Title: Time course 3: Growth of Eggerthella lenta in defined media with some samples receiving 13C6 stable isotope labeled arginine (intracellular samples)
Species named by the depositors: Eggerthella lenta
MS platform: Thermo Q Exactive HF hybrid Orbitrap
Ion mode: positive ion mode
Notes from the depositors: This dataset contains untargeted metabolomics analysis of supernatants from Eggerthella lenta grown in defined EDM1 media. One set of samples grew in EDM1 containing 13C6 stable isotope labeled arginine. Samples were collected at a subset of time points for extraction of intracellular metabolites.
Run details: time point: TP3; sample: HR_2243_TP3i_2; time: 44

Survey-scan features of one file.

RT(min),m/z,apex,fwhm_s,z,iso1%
10.22,197.1682,6.8e4,19,-,-
10.22,214.1305,6.1e4,11,-,-
10.22,196.1523,4.9e4,8,-,-
10.23,105.0449,2.2e5,19,-,-
10.23,74.0602,2.0e5,10,-,-
10.23,151.0355,1.8e5,25,-,-
10.23,97.9689,1.6e5,30,-,-
10.23,110.0088,1.5e5,20,-,-
10.23,193.9298,1.2e5,69,-,-
10.23,214.1259,7.5e4,14,-,-
10.23,213.9675,4.9e4,15,-,-
10.24,95.0493,4.9e5,44,-,-
10.24,60.0446,4.0e5,6,-,-
10.24,86.0601,2.1e5,5,-,-
10.24,213.2073,1.1e5,14,-,-
10.24,214.9775,1.0e5,13,-,-
10.25,214.1124,2.3e5,9,-,-
10.25,121.0876,1.7e5,8,-,-
10.25,113.9639,1.4e5,25,-,-
10.25,119.0857,7.4e4,22,-,-
10.25,159.0265,4.5e4,7,-,-
10.26,213.9760,5.6e4,4,-,-
10.30,214.0638,1.5e5,34,-,-
10.31,214.1189,9.4e4,10,-,-
10.34,90.0551,5.5e5,7,-,-
10.34,61.0399,2.2e5,22,-,-
10.34,106.0498,5.5e4,6,-,-
10.34,198.1741,5.5e4,12,-,-
10.34,218.1535,4.7e4,9,-,-
10.35,60.0447,3.4e5,3,-,-
10.35,86.0602,2.5e5,6,-,-
10.35,105.0449,2.2e5,6,-,-
10.35,196.1802,1.7e5,14,-,-
10.35,219.0482,6.7e4,78,-,-
10.35,118.0884,5.4e4,10,-,-
10.36,214.0399,5.4e4,7,-,-
10.37,214.2112,4.4e4,14,-,-
10.38,90.0551,4.9e5,3,-,-
10.38,214.0303,3.2e5,11,-,-
10.38,233.1220,6.8e4,42,-,-
10.39,84.9598,4.3e5,5,-,-
10.39,60.0446,3.9e5,4,-,-
10.41,61.0399,2.1e5,5,-,-
10.41,86.0601,2.1e5,3,-,-
10.42,214.1448,3.0e5,5,-,-
10.44,214.1091,4.1e5,3,-,-
10.44,198.1770,2.6e5,48,-,-
10.44,214.0671,2.2e5,5,-,-
10.46,74.0602,2.3e5,5,-,-
10.46,136.0620,1.9e5,119,-,-
10.46,198.1814,1.5e5,9,-,-
10.46,196.1561,8.1e4,3,-,-
10.46,151.0966,4.4e4,14,-,-
10.47,60.0446,4.5e5,9,-,-
10.47,70.0653,2.6e5,16,-,-
10.47,216.0809,1.4e5,16,-,-
10.47,197.1682,8.3e4,16,-,-
10.47,231.1304,6.8e4,4,-,-
10.47,198.1965,5.9e4,9,-,-
10.50,228.2322,4.6e4,18,-,-
10.51,215.0807,1.1e5,14,-,-
10.51,159.0268,6.0e4,14,-,-
10.51,195.1234,5.1e4,10,-,-
10.51,213.9765,4.9e4,8,-,-
10.51,298.8781,4.3e4,32,-,-
10.52,214.0314,3.7e5,20,-,-
10.52,196.1616,2.4e5,36,-,-
10.52,88.0758,2.3e5,36,-,-
10.52,196.1802,1.6e5,10,-,-
10.52,196.1191,5.9e4,30,-,-
10.52,88.9527,4.6e4,9,-,-
10.52,323.8886,4.4e4,28,-,-
10.53,90.0551,5.8e5,9,1,4
10.54,214.0706,3.9e5,10,-,-
10.54,214.1121,2.9e5,4,-,-
10.54,196.1527,6.9e4,22,-,-
10.56,214.1505,2.5e5,6,1,19
10.56,214.1331,5.8e4,9,-,-
10.57,214.1260,8.4e4,8,-,-
10.57,158.0195,6.6e4,76,-,-
10.57,200.0744,6.3e4,53,-,-
10.58,214.0500,7.7e4,9,-,-
10.58,77.0373,7.1e4,3,-,-
10.59,177.9580,1.0e5,25,-,-
10.59,136.9314,4.4e4,14,-,-
10.60,198.1770,2.3e5,8,-,-
10.60,214.2040,6.3e4,45,-,-
10.60,204.9186,5.6e4,37,-,-
10.60,213.9685,5.5e4,5,-,-
10.61,214.1089,3.6e5,4,-,-
10.61,74.0601,2.4e5,9,-,-
10.61,214.0673,2.2e5,5,-,-
10.61,214.0638,1.7e5,21,-,-
10.61,197.1680,9.5e4,10,-,-
10.61,196.1544,8.9e4,6,-,-
10.61,78.0422,6.6e4,4,-,-
10.61,215.0775,4.6e4,4,-,-
10.62,95.0492,5.6e5,6,-,-
10.62,60.0446,4.3e5,5,-,-
10.62,86.0601,2.7e5,13,-,-
10.62,143.9970,2.6e5,23,-,-
10.62,70.0653,2.4e5,8,-,-
10.62,88.0758,2.3e5,11,-,-
10.62,213.2085,1.3e5,3,-,-
10.62,106.0499,6.2e4,7,-,-
10.62,196.1877,5.8e4,7,-,-
10.62,195.1230,4.8e4,6,-,-
10.64,90.0551,5.3e5,9,-,-
10.64,132.1045,7.5e4,5,-,-
10.65,97.9689,2.7e5,23,-,-
10.65,114.0663,1.4e5,10,-,-
10.65,214.1226,1.1e5,6,-,-
10.65,152.9474,4.3e4,28,-,-
10.66,167.0130,4.6e5,24,1,9
10.66,101.0792,1.3e5,116,-,-
10.66,198.1964,5.5e4,9,-,-
10.67,214.0704,4.4e5,5,1,9
10.68,60.0446,4.2e5,5,-,-
10.68,196.1837,6.4e4,13,-,-
10.69,158.0241,2.1e5,10,-,-
10.69,214.0280,1.4e5,5,-,-
10.70,214.2111,5.9e4,13,-,-
10.70,216.0734,5.7e4,7,-,-
10.71,198.1770,2.5e5,13,-,-
10.71,196.1804,1.7e5,17,-,-
10.71,100.1122,1.7e5,84,-,-
10.71,215.1045,1.2e5,5,-,-
10.71,158.0348,6.3e4,15,-,-
10.72,76.0394,8.2e4,38,-,-
10.72,271.9172,8.1e4,28,-,-
10.72,106.0495,5.2e4,5,-,-
10.72,118.0687,4.9e4,9,-,-
10.73,74.0601,2.2e5,3,-,-
10.73,216.0809,1.4e5,10,1,25
10.73,562.8463,4.7e4,18,-,-
10.76,159.0267,5.2e4,23,-,-
10.77,101.0792,1.5e5,31,-,-
10.77,562.3446,6.6e4,3,-,-
10.77,230.8903,4.9e4,29,-,-
10.78,214.1453,4.1e5,11,-,-
10.78,88.0758,2.6e5,23,-,-
10.78,70.0653,2.5e5,10,-,-
10.78,114.0664,1.8e5,39,-,-
10.78,195.1233,6.6e4,8,-,-
10.78,584.3579,6.3e4,8,-,-
10.79,86.0601,3.1e5,11,-,-
10.79,61.0399,2.5e5,22,-,-
10.79,98.5121,4.4e4,14,-,-
10.81,116.0709,6.2e5,4,-,-
10.82,214.0431,9.1e4,8,-,-
10.82,214.1395,5.5e4,14,-,-
10.84,158.0224,1.3e5,3,-,-
10.84,93.0739,1.1e5,33,-,-
10.86,214.0346,3.6e5,6,-,-
10.86,214.0538,8.9e4,13,-,-
10.87,70.0653,2.6e5,10,-,-
10.87,197.1676,1.0e5,7,-,-
10.87,232.1145,6.6e4,8,-,-
10.87,214.3114,4.7e4,31,-,-
10.87,215.0771,4.7e4,5,-,-
10.88,90.0551,5.7e5,8,-,-
10.88,60.0446,5.0e5,12,1,5
10.88,86.0601,2.9e5,5,-,-
10.88,74.0602,2.3e5,9,-,-
10.88,84.0809,1.6e5,22,-,-
10.88,215.1038,1.1e5,23,-,-
10.88,132.1045,8.5e4,7,-,-
10.88,200.0744,6.2e4,26,-,-
10.89,198.1769,2.6e5,3,-,-
10.89,231.1304,7.1e4,4,-,-
10.90,214.0298,3.3e5,3,-,-
10.90,61.0399,2.5e5,11,-,-
10.90,196.1616,2.2e5,13,-,-
10.92,214.1486,3.6e5,9,-,-
10.92,214.1261,9.1e4,10,-,-
10.92,214.0568,8.6e4,6,-,-
10.93,219.0483,4.9e4,13,-,-
10.94,86.0602,3.1e5,5,-,-
10.94,198.1770,2.3e5,10,-,-
10.94,159.0266,5.6e4,5,-,-
10.94,214.1362,4.8e4,8,-,-
10.95,84.9598,7.1e5,7,-,-
10.95,74.0602,2.6e5,5,-,-
10.95,103.9557,9.3e4,38,-,-
10.95,197.1686,7.5e4,20,-,-
10.95,215.0762,4.4e4,11,-,-
10.96,214.0602,1.8e5,11,-,-
10.96,214.1226,1.2e5,10,-,-
10.96,106.0499,4.5e4,11,-,-
10.97,97.9689,3.4e5,44,-,-
10.97,214.0405,7.1e4,13,-,-
10.97,196.1194,6.8e4,38,-,-
10.97,196.1530,6.4e4,12,-,-
10.97,291.9070,4.3e4,27,-,-
10.98,214.0328,4.2e5,28,1,12
10.98,119.0857,8.7e4,26,-,-
10.98,78.0423,6.2e4,11,-,-
10.99,90.0551,6.1e5,3,-,-
11.00,214.0288,2.4e5,4,-,-
11.02,74.0602,3.3e5,19,-,-
11.02,216.0810,1.7e5,12,-,-
11.03,233.1220,7.8e4,35,-,-
11.05,60.0446,4.1e5,9,-,-
11.05,214.0638,1.9e5,25,-,-
11.05,214.1327,7.9e4,5,-,-
11.05,218.1534,4.4e4,25,-,-
11.06,214.1190,1.4e5,10,-,-
11.06,196.1837,7.2e4,10,-,-
11.07,90.0551,6.3e5,6,-,-
11.07,84.9598,5.8e5,5,-,-
11.07,70.0653,2.6e5,5,-,-
11.07,105.0449,2.4e5,53,-,-
11.07,61.0399,2.3e5,5,-,-
11.07,215.1052,1.4e5,21,-,-
11.07,196.1561,9.5e4,21,-,-
11.07,197.1678,7.5e4,11,-,-
11.07,78.0422,6.8e4,6,-,-
11.07,106.0499,5.4e4,7,-,-
11.07,195.1235,4.8e4,18,-,-
11.08,95.0493,5.8e5,10,-,-
11.08,86.0601,3.5e5,7,-,-
11.08,84.0809,1.6e5,12,-,-
11.08,195.1225,4.8e4,19,-,-
11.09,196.2197,6.6e4,20,-,-
11.09,213.9673,4.6e4,10,-,-
11.10,215.0807,9.1e4,5,-,-
11.12,214.0505,1.0e5,27,-,-
11.13,61.0399,2.6e5,5,-,-
11.13,119.0857,6.8e4,11,-,-
11.13,158.0213,6.2e4,8,-,-
11.14,159.0267,5.8e4,12,-,-
11.14,118.0688,4.8e4,14,-,-
11.15,106.0500,4.8e4,6,-,-
11.17,214.1092,4.3e5,15,-,-
11.18,214.0741,6.0e5,51,-,-
11.18,84.9598,5.2e5,27,-,-
11.18,61.0399,2.9e5,13,-,-
11.18,113.9639,2.8e5,82,-,-
11.18,70.0653,2.5e5,10,-,-
11.18,196.1805,1.7e5,19,-,-
11.18,132.1045,6.4e4,7,-,-
11.19,90.0551,5.6e5,11,-,-
11.19,60.0446,5.0e5,7,-,-
11.19,86.0602,4.1e5,5,-,-
11.19,198.1770,2.4e5,25,-,-
11.19,213.2073,1.1e5,4,-,-
11.19,231.1301,7.4e4,9,-,-
11.19,198.1961,6.4e4,9,-,-
11.19,196.1880,5.5e4,27,-,-
11.20,214.0568,1.0e5,10,-,-
11.20,214.1266,8.3e4,9,-,-
11.20,158.0196,6.8e4,46,-,-
11.22,214.2112,6.3e4,18,-,-
11.22,214.1556,4.9e4,9,-,-
11.22,562.8461,4.7e4,13,-,-
11.22,198.1738,4.4e4,11,-,-
11.22,355.8562,4.3e4,12,-,-
11.25,88.0758,2.6e5,9,-,-
11.25,196.1616,2.1e5,20,-,-
11.25,158.0241,1.6e5,9,-,-
11.26,95.0493,6.5e5,8,-,-
11.26,198.1814,1.6e5,13,-,-
11.26,196.2214,6.3e4,9,-,-
11.26,196.1525,6.2e4,17,-,-
11.27,70.0653,2.5e5,5,-,-
11.29,86.0602,4.1e5,14,1,6
11.29,216.0809,1.3e5,17,-,-
11.29,106.0498,4.6e4,4,-,-
11.30,95.0493,6.1e5,3,-,-
11.30,88.0758,2.7e5,5,-,-
11.30,105.0700,2.2e5,18,-,-
11.30,101.0792,1.5e5,7,-,-
11.30,119.0856,5.4e4,4,-,-
11.32,214.1449,3.7e5,11,1,12
11.32,105.0449,2.5e5,5,-,-
11.32,214.0396,7.0e4,11,-,-
11.32,195.1225,5.4e4,13,-,-
11.35,90.0551,5.5e5,5,-,-
11.35,74.0602,3.1e5,7,-,-
11.35,214.1158,1.8e5,7,-,-
11.35,233.1220,7.2e4,32,-,-
11.35,215.0775,6.1e4,4,-,-
11.35,118.0688,4.6e4,10,-,-
11.36,84.0809,2.0e5,35,-,-
11.36,119.0857,8.2e4,25,-,-
11.36,159.0266,6.2e4,12,-,-
11.36,158.0348,5.9e4,7,-,-
11.39,214.1293,7.5e4,5,-,-
11.40,214.1455,4.1e5,5,1,11
11.40,214.0294,3.0e5,4,-,-
11.42,90.0551,5.3e5,7,-,-
11.42,88.0758,2.4e5,4,-,-
11.42,214.9722,1.8e5,9,-,-
11.43,60.0446,4.5e5,12,-,-
11.43,61.0399,3.5e5,12,-,-
11.43,70.0653,2.3e5,7,-,-
11.43,214.9780,8.2e4,10,-,-
11.43,78.0423,7.4e4,15,-,-
11.44,196.1803,1.4e5,9,-,-
11.45,584.3579,7.3e4,21,-,-
11.45,214.1396,5.9e4,6,-,-
11.45,106.0499,5.5e4,6,-,-
11.45,213.9670,5.0e4,4,-,-
11.46,74.0602,3.3e5,3,-,-
11.47,214.0345,3.4e5,7,-,-
11.48,214.1122,2.2e5,25,-,-
11.48,215.0807,9.8e4,5,-,-
11.48,214.1223,8.7e4,7,-,-
11.48,214.2113,4.7e4,5,-,-
11.49,159.0267,5.4e4,8,-,-
11.49,214.1324,5.4e4,14,-,-
11.51,214.1483,4.0e5,15,-,-
11.51,196.1798,1.5e5,9,-,-
11.51,196.2207,6.0e4,17,-,-
11.51,606.3706,5.0e4,16,2,47
11.53,90.0551,7.3e5,5,-,-
11.53,196.1656,4.1e5,6,1,20
11.53,74.0602,4.0e5,4,-,-
11.53,130.0865,3.0e5,74,-,-
11.53,70.0653,2.8e5,5,-,-
11.53,198.1770,2.4e5,14,-,-
11.53,196.1617,2.2e5,7,-,-
11.53,231.1108,1.8e5,6,-,-
11.53,84.0445,1.6e5,51,-,-
11.53,104.0707,1.6e5,117,-,-
11.53,158.0241,1.6e5,6,-,-
11.53,106.0499,4.7e4,4,-,-
11.54,86.0601,4.4e5,5,1,6
11.54,216.0808,1.3e5,6,-,-
11.54,195.1228,6.8e4,6,-,-
11.55,214.0316,4.3e5,23,-,-
11.55,105.0449,2.4e5,13,-,-
11.55,231.1291,6.5e4,5,-,-
11.56,95.0493,6.7e5,17,-,-
11.56,159.0267,5.5e4,8,-,-
11.56,200.1642,4.4e4,15,-,-
11.57,88.0758,2.8e5,8,-,-
11.57,70.0653,2.6e5,3,-,-
11.57,196.1801,1.4e5,11,-,-
11.57,355.8562,4.5e4,17,-,-
11.58,60.0446,4.6e5,6,-,-
11.58,74.0601,3.5e5,3,-,-
11.58,158.0347,5.5e4,9,-,-
11.60,214.0277,1.6e5,3,-,-
11.61,86.0601,4.6e5,3,-,-
11.61,84.9598,3.1e5,6,-,-
11.61,105.0700,2.2e5,26,-,-
11.61,196.1201,6.6e4,26,-,-
11.61,195.1231,6.6e4,5,-,-
11.61,140.9973,4.5e4,18,-,-
11.64,215.0774,4.6e4,4,-,-
11.65,216.0734,5.9e4,6,-,-
11.66,95.0493,6.7e5,7,-,-
11.66,88.0758,2.5e5,5,-,-
11.66,197.1680,7.5e4,10,-,-
11.67,214.9722,1.8e5,14,-,-
11.67,228.2333,4.4e4,5,-,-
11.69,214.1299,9.5e4,6,-,-
11.69,159.0266,4.8e4,7,-,-
11.70,84.9598,2.9e5,7,-,-
11.71,60.0446,4.5e5,6,-,-
11.71,213.9749,5.2e4,11,-,-
11.72,214.1440,2.9e5,8,-,-
11.73,70.0653,2.5e5,9,-,-
11.73,78.0422,6.6e4,11,-,-
11.75,214.1090,5.2e5,3,-,-
11.75,86.0601,4.9e5,10,-,-
11.75,60.0446,4.3e5,8,-,-
11.75,61.0399,3.5e5,17,-,-
11.75,88.0758,2.6e5,5,-,-
11.75,214.0670,2.3e5,7,-,-
11.75,196.1867,7.0e4,8,-,-
11.76,97.9689,3.1e5,30,-,-
11.77,214.0705,4.0e5,15,-,-
11.77,113.9638,2.4e5,8,-,-
11.77,119.0856,7.6e4,7,-,-
11.77,196.1836,6.4e4,17,-,-
11.78,70.0653,1.9e5,3,-,-
11.79,159.0266,5.3e4,3,-,-
11.80,196.1588,1.7e5,9,-,-
11.81,74.0602,3.8e5,18,-,-
11.81,214.1261,1.1e5,11,-,-
11.81,214.0490,1.0e5,10,-,-
11.81,214.0568,9.5e4,8,-,-
11.82,86.0601,3.9e5,7,1,8
11.82,70.0653,2.3e5,3,-,-
11.84,95.0493,6.4e5,5,-,-
11.84,84.0809,1.8e5,18,-,-
11.84,159.0266,6.1e4,5,-,-
11.84,228.2319,5.4e4,8,-,-
11.84,99.0554,5.0e4,55,-,-
11.85,88.0758,2.5e5,7,-,-
11.85,197.1675,8.2e4,7,-,-
11.85,213.8690,5.2e4,5,-,-
11.85,239.1497,4.5e4,5,-,-
11.86,196.1209,5.7e4,14,-,-
11.88,70.0653,2.5e5,8,-,-
11.88,214.1226,8.7e4,3,-,-
11.91,214.1431,2.2e5,2,-,-
11.91,159.0264,4.9e4,2,-,-
11.92,95.0492,7.1e5,6,-,-
11.92,61.0399,3.8e5,4,-,-
11.92,74.0601,3.3e5,5,-,-
11.92,214.9777,1.0e5,5,-,-
11.92,119.0856,7.0e4,6,-,-
11.92,105.9539,6.7e4,18,-,-
11.95,216.0734,5.6e4,4,-,-
11.96,196.1522,7.2e4,6,-,-
